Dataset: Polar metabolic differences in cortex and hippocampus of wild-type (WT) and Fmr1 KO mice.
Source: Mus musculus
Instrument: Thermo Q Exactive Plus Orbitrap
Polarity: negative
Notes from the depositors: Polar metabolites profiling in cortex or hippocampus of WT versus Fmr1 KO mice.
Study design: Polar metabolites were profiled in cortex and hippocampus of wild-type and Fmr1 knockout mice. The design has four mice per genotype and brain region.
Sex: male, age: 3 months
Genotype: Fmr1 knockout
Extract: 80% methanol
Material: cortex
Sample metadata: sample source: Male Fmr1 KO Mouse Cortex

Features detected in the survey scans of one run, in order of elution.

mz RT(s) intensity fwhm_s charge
213.149 111 5.7e4 19 -
165.128 111 5.6e4 15 -
731.697 111 4.7e4 7 3
181.123 111 3.7e4 15 -
391.213 111 3.1e4 19 -
249.113 112 2.0e5 8 1
406.148 113 1.3e5 10 1
163.062 113 1.2e5 9 -
133.051 113 9.8e4 15 -
107.024 113 9.2e4 13 -
723.356 113 9.0e4 9 -
162.066 113 6.3e4 10 -
149.009 113 6.1e4 12 -
189.077 113 5.9e4 7 -
191.107 113 5.8e4 15 -
86.023 113 4.7e4 16 -
139.112 113 3.1e4 9 -
270.208 113 2.9e4 10 -
166.065 113 2.9e4 7 -
722.353 114 1.7e5 15 3
202.090 114 1.7e5 9 -
313.123 114 7.7e4 12 1
181.134 114 7.5e4 10 -
213.124 114 6.5e4 7 -
179.107 114 3.4e4 20 -
329.233 114 3.2e4 16 -
258.117 114 3.1e4 13 -
201.113 116 2.5e5 9 -
155.107 116 1.1e5 17 -
153.091 116 9.1e4 16 -
728.013 116 7.1e4 29 2
263.129 116 6.5e4 7 -
185.117 116 6.5e4 25 -
257.139 116 4.2e4 18 -
221.081 116 4.1e4 9 -
371.164 116 4.1e4 18 -
331.133 116 3.1e4 16 -
229.144 116 2.9e4 27 -
258.080 116 6.0e4 10 -
353.233 117 1.7e5 11 1
141.091 117 1.1e5 13 -
223.134 117 1.0e5 11 1
288.091 117 8.7e4 6 -
127.112 117 8.4e4 9 -
260.096 117 5.6e4 9 -
172.957 117 4.3e4 13 -
513.156 117 4.2e4 13 2
111.044 117 3.2e4 36 -
301.158 118 1.6e5 13 1
283.155 118 6.8e4 11 1
200.129 119 7.0e4 9 -
169.086 119 5.2e4 22 -
151.075 119 3.6e4 15 -
343.132 119 3.4e4 10 -
370.232 119 2.9e4 16 -
328.213 119 2.9e4 10 -
201.077 119 2.9e4 6 -
303.138 119 1.1e5 7 1
682.259 119 4.3e4 12 -
548.263 119 3.3e4 13 -
340.626 119 3.0e4 10 -
202.054 120 2.5e5 9 -
125.096 120 1.0e5 13 -
221.118 120 8.9e4 10 -
512.655 120 5.7e4 16 -
225.007 120 3.5e4 9 -
281.140 122 9.2e4 9 1
727.509 122 7.1e4 48 -
177.091 122 5.5e4 16 -
572.264 122 4.9e4 15 -
334.133 122 4.5e4 6 -
139.075 122 4.0e4 7 -
285.207 122 3.9e4 7 -
245.097 122 3.2e4 6 -
740.012 122 3.0e4 9 -
514.285 122 2.4e5 10 1
369.228 122 1.3e5 16 -
78.744 123 2.4e5 4 -
78.707 123 2.3e5 4 -
78.781 123 1.4e5 4 -
228.160 123 8.4e4 6 -
572.218 123 8.3e4 8 1
301.121 123 7.4e4 6 -
127.075 123 7.2e4 13 -
78.958 123 7.1e4 17 -
524.244 123 7.0e4 7 1
159.102 123 6.5e4 22 -
246.081 123 4.2e4 6 -
321.095 123 4.0e4 6 -
554.262 123 3.9e4 10 -
631.797 123 3.8e4 4 -
187.133 123 3.7e4 9 -
272.096 123 3.4e4 6 -
213.113 123 3.2e4 7 -
197.118 123 3.2e4 17 -
581.184 123 3.0e4 7 -
91.039 123 2.9e4 112 -
625.040 123 1.5e5 5 2
624.789 123 1.2e5 4 2
699.006 123 7.9e4 5 3
588.259 123 5.7e4 9 1
290.088 123 5.3e4 5 -
652.257 123 4.7e4 8 1
512.244 123 4.2e4 6 -
632.048 123 4.2e4 4 -
385.224 123 3.4e4 12 -
538.223 123 3.0e4 10 -
573.269 123 2.9e4 13 -
145.086 125 2.2e5 6 -
805.382 125 2.0e5 4 3
188.038 125 1.8e5 6 -
232.065 125 1.5e5 6 -
819.385 125 1.2e5 4 3
152.534 125 1.2e5 7 -
621.545 125 1.2e5 3 2
149.060 125 1.1e5 9 -
207.012 125 1.0e5 15 -
610.792 125 9.7e4 3 2
175.097 125 9.3e4 4 -
621.294 125 8.9e4 6 2
189.112 125 8.8e4 6 -
603.531 125 8.1e4 3 -
225.149 125 7.3e4 4 -
125.060 125 7.2e4 6 -
603.281 125 7.0e4 3 -
241.108 125 6.9e4 5 -
173.117 125 6.5e4 12 -
431.229 125 6.3e4 6 -
199.097 125 5.7e4 25 -
162.066 125 5.2e4 6 -
358.199 125 5.1e4 4 -
216.070 125 5.1e4 4 -
183.102 125 4.8e4 10 -
273.128 125 4.6e4 3 -
330.150 125 4.5e4 4 -
503.153 125 4.3e4 6 -
556.234 125 4.1e4 7 -
215.092 125 4.0e4 9 -
177.033 125 4.0e4 16 -
549.648 125 3.9e4 5 -
614.034 125 3.8e4 5 -
241.144 125 3.8e4 6 -
229.155 125 3.7e4 6 -
300.157 125 3.7e4 7 -
225.113 125 3.7e4 20 -
276.091 125 3.7e4 6 -
328.123 125 3.5e4 26 -
177.055 125 3.4e4 6 -
257.176 125 3.3e4 13 -
227.104 125 3.3e4 6 -
133.065 125 3.2e4 20 -
301.166 125 3.2e4 4 -
287.187 125 3.2e4 4 -
167.070 125 3.1e4 13 -
326.209 125 3.0e4 6 -
385.144 125 2.9e4 6 -
465.137 125 2.9e4 6 -
498.192 125 2.1e5 4 1
479.302 125 2.0e5 5 -
306.077 125 1.7e5 16 -
500.208 125 1.5e5 6 1
239.104 125 1.2e5 4 -
391.199 125 1.1e5 7 -
472.212 125 8.8e4 4 -
474.228 125 8.3e4 4 1
465.286 125 7.9e4 4 1
532.233 125 7.9e4 4 1
261.134 125 6.6e4 5 -
329.117 125 6.2e4 6 -
451.307 125 5.9e4 7 1
554.218 125 5.6e4 7 1
520.278 125 5.2e4 6 1
570.250 125 4.8e4 6 1
611.544 125 4.8e4 3 -
409.111 125 4.6e4 4 -
502.224 125 4.6e4 6 -
512.208 125 4.4e4 6 -
344.183 125 4.3e4 6 -
239.147 125 4.3e4 5 -
245.139 125 3.9e4 6 -
613.783 125 3.8e4 4 -
271.192 125 3.6e4 7 -
309.102 125 3.6e4 4 -
243.124 125 3.6e4 9 -
620.248 125 3.5e4 7 -
299.150 125 3.4e4 37 -
315.182 125 3.3e4 3 -
604.255 125 3.3e4 9 -
271.076 125 3.2e4 4 -
226.108 125 3.1e4 12 -
601.324 125 3.1e4 7 -
300.193 125 3.0e4 6 -
504.203 125 3.0e4 6 -
330.204 125 3.0e4 6 -
371.230 125 2.9e4 7 -
314.172 125 2.9e4 4 -
549.848 125 2.9e4 4 -
437.291 125 2.9e4 7 -
454.231 125 2.9e4 6 -
516.238 125 2.8e4 9 -
417.214 125 2.8e4 4 -
488.273 125 2.8e4 7 -
202.108 126 2.8e5 6 -
206.082 126 2.8e5 7 -
516.203 126 1.7e5 6 1
476.208 126 1.4e5 6 1
91.029 126 1.0e5 7 -
172.097 126 8.8e4 23 -
218.082 126 8.3e4 6 -
529.234 126 7.9e4 7 1
456.182 126 6.1e4 6 -
530.218 126 5.6e4 4 -
448.213 126 4.5e4 6 -
243.160 126 3.6e4 4 -
272.089 126 3.2e4 7 -
227.013 126 3.0e4 9 -
432.181 126 8.2e4 6 -
277.123 126 5.5e4 15 -
342.167 126 4.6e4 6 -
669.359 126 4.3e4 7 1
474.192 126 3.5e4 7 -
514.187 126 3.1e4 6 -
241.119 126 3.0e4 13 -
121.028 127 2.6e5 65 -
131.035 127 9.9e4 7 -
458.161 127 9.8e4 8 1
434.197 127 6.9e4 8 -
184.097 127 4.4e4 25 -
725.494 127 3.8e4 16 -
217.065 129 1.9e5 22 -
183.077 129 7.9e4 19 -
96.968 129 4.2e4 39 -
713.996 129 3.2e4 13 -
94.992 129 3.1e4 32 -
409.155 129 2.0e5 15 1
107.036 130 1.4e5 6 -
222.026 130 5.4e4 22 -
191.019 130 3.7e4 16 -
229.029 131 7.5e4 22 -
105.045 132 1.5e5 13 -
136.050 132 1.3e5 13 -
138.066 132 5.8e4 10 -
123.019 132 3.9e4 10 -
99.019 132 3.6e4 16 -
139.087 132 3.1e4 10 -
162.958 132 3.0e4 12 -
121.040 133 1.5e5 111 -
100.984 133 4.0e4 109 -
130.086 135 1.2e5 103 -
220.064 135 7.4e4 34 -
724.486 135 3.0e4 12 -
91.029 136 2.3e5 4 -
148.051 136 1.8e5 10 -
131.035 136 1.7e5 10 -
150.066 136 1.3e5 13 -
122.035 136 1.1e5 10 -
144.056 136 9.6e4 12 -
198.078 136 9.2e4 10 -
107.024 136 9.1e4 12 -
175.062 136 8.9e4 12 -
124.050 136 8.8e4 10 -
189.077 136 7.9e4 9 -
110.035 136 7.5e4 10 -
173.046 136 5.4e4 12 -
160.051 136 5.4e4 10 -
95.024 136 5.3e4 10 -
190.073 136 4.3e4 9 -
96.055 136 4.1e4 9 -
135.044 136 4.0e4 29 -
108.055 136 3.9e4 10 -
97.039 136 3.9e4 15 -
166.061 136 3.7e4 10 -
170.081 136 3.4e4 19 -
133.059 136 3.3e4 7 -
164.082 136 3.3e4 4 -
113.060 136 2.9e4 32 -
214.072 136 2.9e4 12 -
174.022 138 4.7e4 20 -
137.023 138 2.9e4 25 -
213.963 139 2.5e5 17 1
121.028 139 2.5e5 13 -
91.029 139 1.2e5 6 -
240.871 139 3.2e4 28 -
134.006 141 2.3e5 25 -
727.004 141 3.3e4 20 -
131.070 142 1.1e5 42 -
172.957 143 1.9e5 100 -
121.040 145 1.4e5 17 -
196.010 145 1.1e5 19 -
116.024 145 3.6e4 9 -
108.038 145 3.3e4 10 -
184.062 145 3.0e4 9 -
162.959 145 3.0e4 22 -
91.029 148 1.4e5 6 -
131.035 148 1.1e5 9 -
138.019 148 5.3e4 38 -
188.092 148 5.0e4 61 -
214.073 148 2.9e4 9 -
202.054 149 3.0e4 49 -
180.033 151 4.1e4 23 -
151.039 151 3.4e4 88 -
190.054 152 3.1e5 54 -
123.044 152 1.4e5 163 -
116.927 152 1.2e5 140 -
213.143 152 3.2e4 58 -
194.905 154 1.5e5 58 -
199.133 154 2.9e4 61 -
143.107 155 2.3e5 7 -
125.034 155 1.7e5 7 -
135.944 155 4.9e4 84 -
74.989 157 3.8e4 58 -
86.023 157 3.8e4 46 -
115.075 158 2.3e5 74 -
91.029 158 2.3e5 7 -
118.040 158 1.7e5 10 -
157.051 158 1.7e5 10 -
91.021 158 1.4e5 143 -
163.062 158 1.1e5 12 -
198.078 158 7.6e4 10 -
189.077 158 7.6e4 10 -
172.062 158 7.3e4 10 -
81.044 158 6.2e4 22 -
210.078 158 5.3e4 10 -
173.046 158 5.2e4 10 -
160.051 158 4.5e4 13 -
200.093 158 4.0e4 9 -
99.019 158 4.0e4 16 -
164.082 158 3.9e4 12 -
161.082 158 3.7e4 12 -
89.013 158 3.5e4 6 -
135.066 158 3.3e4 10 -
131.035 160 2.2e5 9 -
120.056 160 2.2e5 10 -
171.067 160 2.1e5 10 -
130.040 160 2.1e5 9 -
121.051 160 2.0e5 10 -
134.035 160 1.7e5 10 -
105.045 160 1.6e5 13 -
133.051 160 1.5e5 10 -
159.067 160 1.3e5 10 -
150.066 160 1.2e5 23 -
186.078 160 1.1e5 10 -
147.067 160 1.1e5 10 -
122.035 160 1.1e5 12 -
144.056 160 9.8e4 9 -
175.062 160 8.0e4 10 -
146.071 160 7.8e4 13 -
213.089 160 7.1e4 9 -
187.062 160 6.1e4 10 -
138.066 160 5.5e4 13 -
177.077 160 5.5e4 15 -
133.040 160 5.4e4 12 -
201.077 160 5.2e4 10 -
183.067 160 5.0e4 9 -
156.056 160 5.0e4 10 -
225.089 160 4.8e4 4 -
184.062 160 4.7e4 10 -
119.024 160 4.5e4 9 -
212.094 160 4.3e4 7 -
123.019 160 4.1e4 15 -
96.055 160 4.0e4 26 -
135.055 160 4.0e4 12 -
174.066 160 3.8e4 9 -
204.088 160 3.7e4 6 -
158.071 160 3.6e4 7 -
119.060 160 3.5e4 9 -
117.045 160 3.3e4 6 -
150.030 160 3.2e4 12 -
230.104 160 3.1e4 8 -
191.093 160 2.8e4 7 -
158.035 160 2.8e4 6 -
127.050 161 3.6e4 36 -
92.024 162 1.4e5 15 -
107.043 162 1.2e5 15 -
136.050 162 1.2e5 15 -
191.057 162 5.9e4 28 -
95.024 162 5.7e4 15 -
728.012 162 3.7e4 20 -
228.089 162 3.6e4 8 -
121.040 164 2.8e5 10 -
77.968 164 3.4e4 159 -
101.059 168 1.4e5 68 -
136.996 168 3.9e4 132 -
116.958 168 2.9e4 90 -
143.107 171 2.1e5 6 -
90.008 173 2.7e5 71 -
131.035 173 2.6e5 4 -
88.039 173 2.2e5 38 -
91.029 173 2.1e5 6 -
198.078 173 8.9e4 6 -
172.062 173 8.7e4 6 -
213.089 173 8.3e4 6 -
183.067 173 8.0e4 6 -
225.089 173 6.4e4 3 -
146.035 173 6.4e4 6 -
216.089 173 6.3e4 6 -
200.093 173 6.3e4 6 -
156.056 173 5.9e4 6 -
202.073 173 5.8e4 6 -
158.046 173 5.8e4 6 -
